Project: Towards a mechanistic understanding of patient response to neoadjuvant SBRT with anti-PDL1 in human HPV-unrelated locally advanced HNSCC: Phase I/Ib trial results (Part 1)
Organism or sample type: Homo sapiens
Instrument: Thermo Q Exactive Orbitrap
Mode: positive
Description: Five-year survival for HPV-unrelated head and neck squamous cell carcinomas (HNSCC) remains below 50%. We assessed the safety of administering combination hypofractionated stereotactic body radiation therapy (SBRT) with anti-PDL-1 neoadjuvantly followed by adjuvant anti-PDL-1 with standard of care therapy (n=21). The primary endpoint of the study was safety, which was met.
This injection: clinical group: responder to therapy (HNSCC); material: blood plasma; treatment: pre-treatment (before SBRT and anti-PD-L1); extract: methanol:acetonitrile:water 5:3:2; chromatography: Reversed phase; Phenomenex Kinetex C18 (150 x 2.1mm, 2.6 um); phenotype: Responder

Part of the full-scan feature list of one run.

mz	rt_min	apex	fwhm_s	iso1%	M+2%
625.761	1.71	7.3e4	3	-	-
192.053	1.71	5.6e4	2	-	-
670.814	1.71	4.3e4	2	-	-
130.123	1.71	2.8e4	35	-	-
233.055	1.72	3.2e5	2	-	-
318.959	1.72	3.0e5	3	-	-
674.834	1.72	2.6e5	2	27	-
401.994	1.72	1.3e5	2	-	-
634.789	1.72	1.1e5	2	-	-
631.377	1.72	8.6e4	2	-	-
403.852	1.72	7.4e4	2	-	-
155.800	1.72	6.3e4	2	-	-
317.950	1.72	5.7e4	3	-	-
445.862	1.72	5.0e4	1	-	-
155.796	1.72	4.2e4	1	-	-
113.024	1.72	3.9e4	51	-	-
69.560	1.72	3.7e4	2	-	-
571.756	1.72	3.5e4	3	-	-
185.128	1.72	2.6e5	2	-	-
118.065	1.72	2.1e5	1	-	-
641.737	1.72	1.2e5	3	-	-
661.840	1.72	1.0e5	6	-	-
368.393	1.72	9.6e4	5	-	-
687.865	1.72	9.1e4	5	-	-
634.250	1.72	6.6e4	4	-	-
610.184	1.72	6.6e4	7	-	-
140.070	1.72	5.6e4	2	-	-
150.128	1.72	5.6e4	5	-	-
263.149	1.72	4.7e4	18	-	-
73.029	1.72	4.6e4	16	-	-
677.783	1.72	4.6e4	3	-	-
586.804	1.72	4.0e4	4	-	-
101.060	1.73	3.4e5	2	-	-
111.044	1.73	2.7e5	3	-	-
144.081	1.73	2.5e5	1	-	-
132.081	1.73	2.0e5	1	-	-
375.877	1.73	1.8e5	5	-	-
261.144	1.73	1.5e5	2	-	-
237.087	1.73	1.3e5	3	-	-
388.405	1.73	1.3e5	1	-	-
